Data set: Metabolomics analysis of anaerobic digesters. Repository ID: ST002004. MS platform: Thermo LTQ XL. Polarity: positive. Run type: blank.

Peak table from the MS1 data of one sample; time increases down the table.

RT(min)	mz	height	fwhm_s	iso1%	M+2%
14.14	158.986	1.7e4	11	-	-
14.14	139.992	1.0e4	20	-	-
14.14	299.987	9.6e3	12	-	-
14.14	218.974	9.1e3	25	-	-
14.15	118.086	2.1e4	4	-	-
14.15	77.071	1.7e4	13	-	-
14.15	151.096	1.1e4	33	-	-
14.15	168.122	9.5e3	12	-	-
14.15	221.022	7.2e3	15	-	-
14.17	325.073	2.2e4	8	-	-
14.17	200.030	1.6e4	11	-	-
14.17	452.918	1.1e4	5	-	-
14.17	436.253	7.0e3	4	-	-
14.18	165.109	2.9e5	5	-	-
14.18	370.295	1.4e4	40	-	-
14.18	391.224	1.1e4	21	-	-
14.20	256.957	9.9e3	10	-	-
14.21	200.019	3.2e4	7	-	-
14.21	146.094	1.8e4	11	-	-
14.21	155.154	8.7e3	11	-	-
14.21	365.969	8.5e3	4	-	-
14.21	212.086	8.1e3	20	-	-
14.21	356.940	7.2e3	11	-	-
14.22	90.526	1.9e4	4	-	-
14.22	256.948	1.3e4	7	-	-
14.24	158.000	6.8e3	10	-	-
14.24	157.975	6.0e3	8	-	-
14.25	320.523	1.7e4	10	-	-
14.25	166.114	1.6e4	10	-	-
14.25	60.057	1.4e4	30	-	-
14.25	199.180	9.8e3	29	-	-
14.25	100.111	7.8e3	9	-	-
14.27	384.082	3.5e4	7	-	-
14.27	268.099	1.9e4	9	-	-
14.28	194.551	9.5e3	140	-	-
14.28	228.001	7.6e3	5	-	-
14.30	200.042	2.1e4	41	-	-
14.33	165.050	3.1e4	25	-	-
14.33	139.989	1.6e4	4	-	-
14.33	139.991	1.5e4	12	-	-
14.33	200.011	9.5e3	8	-	-
14.33	259.060	9.2e3	10	-	-
14.33	386.483	9.0e3	12	-	-
14.34	287.117	9.5e4	14	-	-
14.34	184.045	5.8e4	28	15	-
14.34	183.061	3.0e4	18	-	-
14.34	81.520	2.2e4	21	-	-
14.36	326.065	1.9e4	8	-	-
14.36	172.907	1.1e4	43	-	-
14.37	88.075	1.2e5	69	-	-
14.37	256.939	1.6e4	26	-	-
14.37	112.896	1.4e4	20	-	-
14.39	164.107	7.4e4	9	-	-
14.39	118.086	2.2e4	6	-	-
14.39	326.067	2.0e4	24	-	-
14.39	193.142	7.6e3	6	-	-
14.40	200.026	5.5e4	20	-	-
14.40	200.018	4.5e4	10	-	-
14.40	286.121	1.8e4	7	-	-
14.40	139.986	1.2e4	4	-	-
14.40	140.004	1.1e4	11	-	-
14.40	153.090	1.0e4	20	-	-
14.42	164.171	2.5e4	119	-	-
14.42	301.008	1.3e4	29	-	-
14.43	165.109	2.9e5	15	-	-
14.43	200.018	5.4e4	20	-	-
14.43	282.013	2.1e4	38	-	-
14.43	201.020	1.6e4	8	-	-
14.43	158.986	1.6e4	26	-	-
14.43	204.141	1.3e4	23	-	-
14.43	305.087	1.0e4	16	-	-
14.45	139.999	1.6e4	12	-	-
14.45	300.024	9.7e3	10	-	-
14.46	186.043	1.1e4	13	-	-
14.46	131.162	7.1e3	4	-	-
14.48	202.056	1.7e4	24	-	-
14.48	157.997	1.0e4	17	-	-
14.49	164.107	1.1e5	5	-	-
14.49	180.978	4.9e4	122	-	-
14.49	146.093	2.1e4	5	-	-
14.49	200.013	2.1e4	23	-	-
14.49	143.994	1.4e4	29	-	-
14.49	155.154	9.5e3	14	-	-
14.49	212.086	8.8e3	10	-	-
14.49	243.287	6.5e3	5	-	-
14.51	219.498	9.0e3	8	-	-
14.51	100.112	7.7e3	7	-	-
14.52	480.279	1.6e4	27	-	-
14.52	221.022	7.6e3	5	-	-
14.54	287.116	6.9e4	7	-	-
14.54	200.033	1.3e4	7	-	-
14.54	207.159	8.2e3	11	-	-
14.54	406.202	8.0e3	7	-	-
14.55	165.115	1.4e4	68	-	-
14.57	98.975	3.7e4	14	-	-
14.57	90.525	2.5e4	11	-	-
14.57	302.305	1.1e4	8	-	-
14.58	200.105	1.6e4	91	-	-
14.58	200.009	1.5e4	11	-	-
14.58	256.940	8.4e3	14	-	-
14.60	354.941	1.2e5	107	-	-
14.60	411.321	1.0e4	6	-	-
14.61	165.109	3.2e5	5	-	-
14.61	377.007	6.4e4	45	-	-
14.61	183.047	5.0e4	15	-	-
14.61	512.930	1.6e4	18	-	-
14.61	192.052	1.4e4	17	-	-
14.61	257.977	1.1e4	7	-	-
14.61	139.993	1.1e4	5	-	-
14.61	208.013	9.6e3	12	-	-
14.62	166.106	2.1e5	91	-	-
14.62	316.001	7.1e4	60	-	-
14.62	241.049	6.4e4	82	-	-
14.62	114.091	1.7e4	20	-	-
14.62	86.517	1.6e4	22	-	-
14.62	386.483	1.3e4	12	-	-
14.62	356.938	1.0e4	9	-	-
14.62	259.060	9.2e3	13	-	-
14.62	256.956	8.8e3	4	-	-
14.64	287.116	7.4e4	5	13	-
14.64	277.477	4.2e4	16	-	-
14.64	81.520	2.7e4	27	-	-
14.64	240.999	2.5e4	43	-	-
14.64	572.942	2.4e4	23	-	-
14.64	257.968	1.7e4	24	-	-
14.64	158.988	1.6e4	7	-	-
14.65	414.953	8.0e4	52	-	-
14.65	217.049	6.3e4	67	-	-
14.65	307.488	3.3e4	17	-	-
14.65	219.012	1.1e4	12	-	-
14.65	181.024	9.6e3	12	-	-
14.65	251.043	9.0e3	15	-	-
14.65	318.989	8.1e3	6	-	-
14.67	200.018	4.9e4	13	-	-
14.67	256.949	2.0e4	17	-	-
14.67	164.120	1.9e4	22	-	-
14.67	256.956	1.2e4	17	-	-
14.67	286.483	1.1e4	28	-	-
14.67	192.544	8.6e3	14	-	-
14.68	102.033	2.1e4	17	-	-
14.68	208.557	1.8e4	19	-	-
14.70	204.015	7.4e4	77	-	-
14.70	218.996	5.0e4	45	-	-
14.70	140.004	1.2e4	20	-	-
14.70	455.350	1.1e4	8	-	-
14.70	320.523	1.1e4	18	-	-
14.70	473.989	1.0e4	14	-	-
14.71	320.978	1.9e4	31	-	-
14.71	391.224	1.6e4	15	-	-
14.71	260.957	1.4e4	27	-	-
14.71	414.936	8.0e3	20	-	-
14.73	256.964	3.3e5	55	-	-
14.73	220.021	3.9e4	80	-	-
14.73	177.007	1.7e4	51	-	-
14.74	98.975	5.2e4	12	-	-
14.74	199.982	1.6e4	30	-	-
14.74	151.096	1.5e4	36	-	-
14.74	200.063	1.5e4	29	-	-
14.74	146.099	1.4e4	12	-	-
14.74	219.022	9.8e3	4	-	-
14.74	286.120	9.1e3	13	-	-
14.74	273.947	7.2e3	5	-	-
14.76	164.106	7.6e4	15	-	-
14.76	200.026	5.8e4	31	-	-
14.76	200.019	5.8e4	21	-	-
14.76	139.999	1.3e4	21	-	-
14.76	164.122	1.2e4	23	-	-
14.76	299.987	8.4e3	9	-	-
14.77	358.012	3.6e4	12	-	-
14.77	200.037	1.5e4	15	-	-
14.77	61.047	1.3e4	6	-	-
14.77	139.986	1.1e4	22	-	-
14.77	98.964	9.5e3	13	-	-
14.77	199.180	8.8e3	22	-	-
14.77	455.981	7.7e3	8	-	-
14.77	207.488	6.2e3	10	-	-
14.79	260.044	1.8e5	85	-	-
14.79	77.071	3.2e4	14	-	-
14.79	164.140	1.8e4	29	-	-
14.79	222.026	1.6e4	31	-	-
14.79	164.080	1.6e4	36	-	-
14.79	158.980	9.8e3	25	-	-
14.79	278.054	9.0e3	13	-	-
14.79	218.029	8.9e3	15	-	-
14.79	158.001	8.5e3	12	-	-
14.79	459.351	8.1e3	12	-	-
14.80	219.037	3.7e4	48	-	-
14.80	237.979	3.6e4	128	-	-
14.80	198.483	1.8e4	11	-	-
14.80	166.113	1.7e4	36	-	-
14.80	301.984	1.7e4	51	-	-
14.80	157.997	1.1e4	11	-	-
14.80	358.367	1.1e4	9	-	-
14.80	279.039	7.1e3	7	-	-
14.82	287.116	7.3e4	35	10	-
14.82	213.934	2.3e4	11	-	-
14.82	158.984	2.3e4	33	-	-
14.82	107.031	1.4e4	6	-	-
14.82	60.045	1.2e4	10	-	-
14.82	356.940	1.0e4	5	-	-
14.82	218.974	1.0e4	26	-	-
14.82	218.037	9.3e3	17	-	-
14.82	330.337	8.2e3	7	-	-
14.83	198.950	2.9e4	40	-	-
14.83	201.020	1.4e4	23	-	-
14.83	386.483	1.2e4	12	-	-
14.83	356.973	9.7e3	7	-	-
14.85	164.106	7.3e4	10	-	-
14.85	200.041	2.0e4	7	-	-
14.85	223.010	1.6e4	50	-	-
14.85	306.996	1.4e4	23	-	-
14.85	204.141	1.2e4	27	-	-
14.85	302.305	1.2e4	12	-	-
14.85	200.038	8.9e3	4	-	-
14.86	474.974	3.5e4	51	-	-
14.86	262.042	1.6e4	15	-	-
14.86	228.002	1.4e4	31	-	-
14.86	268.098	1.1e4	4	-	-
14.86	168.122	1.0e4	14	-	-
14.86	221.021	1.0e4	23	-	-
14.86	259.060	9.9e3	4	-	-
14.88	415.957	1.2e4	23	-	-
14.88	146.099	1.1e4	56	-	-
14.89	98.975	3.8e4	5	-	-
14.89	256.952	2.5e4	29	-	-
14.89	200.030	1.9e4	52	-	-
14.91	356.472	2.8e4	7	-	-
14.91	365.477	1.8e4	7	-	-
14.91	268.102	1.3e4	15	-	-
14.91	153.089	1.0e4	21	-	-
14.91	114.092	8.2e3	6	-	-
14.92	436.254	1.1e4	13	-	-
14.92	286.107	8.7e3	7	-	-
14.92	278.054	8.6e3	6	-	-
14.94	98.975	5.0e4	10	-	-
14.94	202.027	3.1e4	52	-	-
14.94	80.993	1.2e4	15	-	-
14.94	274.274	8.1e3	4	-	-
14.94	199.180	7.2e3	5	-	-
14.95	158.012	3.4e5	9	-	-
14.95	165.965	9.7e3	5	-	-
14.95	163.132	8.0e3	11	-	-
14.97	98.965	9.3e3	28	-	-
14.97	277.104	8.5e3	11	-	-
14.98	256.951	2.2e4	24	-	-
14.98	503.377	7.3e3	8	-	-
15.00	200.041	2.6e4	5	-	-
15.00	158.985	2.5e4	18	-	-
15.00	167.110	1.3e4	42	-	-
15.00	131.162	1.2e4	9	-	-
15.00	455.980	1.0e4	10	-	-
15.00	139.992	1.0e4	11	-	-
15.00	194.547	9.2e3	7	-	-
15.00	166.116	8.6e3	17	-	-
15.01	164.106	6.8e4	9	-	-
15.01	200.019	4.1e4	11	-	-
15.01	138.938	2.2e4	7	-	-
15.01	166.114	1.8e4	12	-	-
15.01	261.047	1.7e4	34	-	-
15.01	191.022	1.6e4	21	-	-
15.01	159.015	1.0e4	17	-	-
15.01	325.069	6.2e3	5	-	-
15.02	178.125	3.2e4	37	-	-
15.02	158.985	2.8e4	22	-	-
15.02	202.019	2.2e4	69	-	-
15.02	320.523	1.8e4	6	-	-
15.02	114.091	1.6e4	24	-	-
15.02	158.988	1.4e4	11	-	-
15.02	452.918	1.2e4	36	-	-
15.02	59.073	1.0e4	65	-	-
15.04	232.929	1.1e4	5	-	-
15.05	338.967	2.8e4	28	-	-
15.05	200.042	1.3e4	9	-	-
15.05	168.122	1.1e4	6	-	-
15.07	524.305	1.5e4	28	-	-
15.07	157.999	1.3e4	53	-	-
15.07	66.149	1.1e4	175	-	-
15.07	321.130	1.0e4	13	-	-
15.08	391.224	1.1e4	14	-	-
15.08	162.989	1.1e4	31	-	-
15.10	325.072	1.6e4	5	-	-
15.13	546.398	1.2e4	17	-	-
15.13	155.154	1.0e4	11	-	-
15.13	158.001	1.0e4	12	-	-
15.14	165.109	2.7e5	12	-	-
15.14	479.276	4.6e4	216	-	-
15.16	256.973	1.1e5	169	-	-
15.16	98.975	5.3e4	6	-	-
15.16	151.096	1.9e4	12	-	-
15.16	330.897	1.5e4	48	-	-
15.16	302.305	1.2e4	12	-	-
15.16	296.927	1.2e4	18	-	-
15.16	258.971	1.1e4	9	-	-
15.16	207.159	1.0e4	17	-	-
15.16	298.492	9.9e3	9	-	-
15.16	193.143	9.4e3	10	-	-
15.16	165.965	9.0e3	8	-	-
15.16	158.990	8.7e3	12	-	-
15.19	146.093	2.2e4	21	-	-
15.19	391.284	1.6e4	101	-	-
15.19	204.141	1.4e4	12	-	-
15.19	98.965	1.0e4	17	-	-
15.19	100.112	7.9e3	6	-	-
15.20	200.007	1.0e4	12	-	-
15.20	212.086	9.6e3	14	-	-
15.20	318.981	8.1e3	9	-	-
15.22	158.012	3.3e5	18	-	-
15.22	287.116	6.8e4	10	-	-
15.22	81.987	5.6e4	47	-	-
15.22	178.125	2.6e4	4	-	-
15.22	268.103	1.6e4	4	-	-
15.22	167.963	9.7e3	17	-	-
15.23	228.493	1.5e4	42	-	-
15.23	262.042	1.4e4	11	-	-
15.25	200.027	4.8e4	52	-	-
15.25	166.114	2.0e4	18	-	-
15.25	180.995	9.7e3	18	-	-
15.25	320.523	8.7e3	11	-	-
15.25	107.055	6.7e3	5	-	-
15.25	321.130	6.6e3	9	-	-
15.26	325.072	1.6e4	13	-	-
15.26	107.031	1.1e4	21	-	-
15.26	159.015	1.0e4	6	-	-
15.26	223.005	7.0e3	8	-	-
15.28	163.968	2.4e4	25	-	-
15.28	463.303	1.3e4	24	-	-
15.28	168.122	1.1e4	16	-	-
15.28	196.939	7.7e3	5	-	-
15.31	222.005	2.1e4	19	-	-
15.31	232.929	1.6e4	9	-	-
15.31	164.121	1.1e4	19	-	-
15.31	164.122	1.0e4	12	-	-
15.31	200.010	9.5e3	8	-	-
15.31	98.000	8.6e3	10	-	-
15.32	118.086	3.1e4	20	-	-
15.32	198.950	3.1e4	21	-	-
15.32	325.073	1.8e4	12	-	-
15.32	200.042	1.6e4	9	-	-
15.33	200.019	4.7e4	25	-	-
15.33	257.967	1.5e4	15	-	-
15.33	326.067	1.2e4	33	-	-
15.33	221.021	8.3e3	17	-	-
15.35	306.264	1.1e4	11	-	-
15.35	167.110	9.2e3	18	-	-
15.35	130.058	6.8e3	8	-	-
15.36	200.034	9.7e3	15	-	-
15.38	81.521	1.4e4	7	-	-
15.38	324.061	1.2e4	7	-	-
15.38	279.039	7.2e3	12	-	-
15.39	64.015	1.6e5	48	-	-
15.39	98.975	2.7e4	11	-	-
15.39	365.157	1.1e4	5	-	-
15.39	98.965	7.6e3	15	-	-
15.41	200.027	4.3e4	30	-	-
15.41	278.955	1.9e4	13	-	-
15.41	200.042	1.8e4	21	-	-
15.41	153.090	1.5e4	15	-	-
15.41	104.107	1.0e4	10	-	-
15.42	200.018	4.4e4	10	-	-
15.42	112.896	1.8e4	22	-	-
15.42	218.974	1.3e4	11	-	-
15.42	167.963	1.2e4	6	-	-
15.42	199.180	1.0e4	23	-	-
15.42	194.547	7.9e3	22	-	-
15.42	503.377	7.5e3	6	-	-
15.42	301.008	7.1e3	8	-	-
15.44	77.071	2.4e4	35	-	-
15.44	326.067	1.7e4	5	-	-
15.44	61.047	1.4e4	88	-	-
15.44	286.483	1.3e4	12	-	-
15.44	124.086	1.3e4	41	-	-
15.44	288.118	1.0e4	7	-	-
15.44	166.116	9.0e3	10	-	-
15.44	109.076	8.0e3	29	-	-
15.45	164.106	8.1e4	5	-	-
15.45	117.113	1.5e4	23	-	-
15.45	259.060	1.5e4	34	-	-
15.45	286.107	1.1e4	15	-	-
15.45	200.945	1.0e4	20	-	-
15.45	98.966	7.5e3	18	-	-
15.47	193.143	1.3e4	23	-	-
15.47	165.050	9.3e3	15	-	-
15.47	198.483	8.1e3	9	-	-
15.48	200.032	1.8e4	32	-	-
15.48	228.494	1.2e4	19	-	-
15.48	411.322	1.2e4	19	-	-
15.48	114.892	9.0e3	8	-	-
15.50	165.109	2.3e5	11	-	-
15.50	287.117	7.9e4	22	-	-
15.50	524.305	1.2e4	9	-	-
15.50	277.104	1.1e4	20	-	-
15.51	143.994	1.2e4	14	-	-
15.51	158.987	9.7e3	5	-	-
15.51	157.999	8.4e3	24	-	-
15.53	255.989	3.2e4	17	-	-
15.53	139.990	1.3e4	48	-	-
15.53	268.103	1.2e4	19	-	-
15.53	301.984	1.1e4	19	-	-
15.53	512.929	1.0e4	17	-	-
15.54	200.019	3.9e4	28	-	-
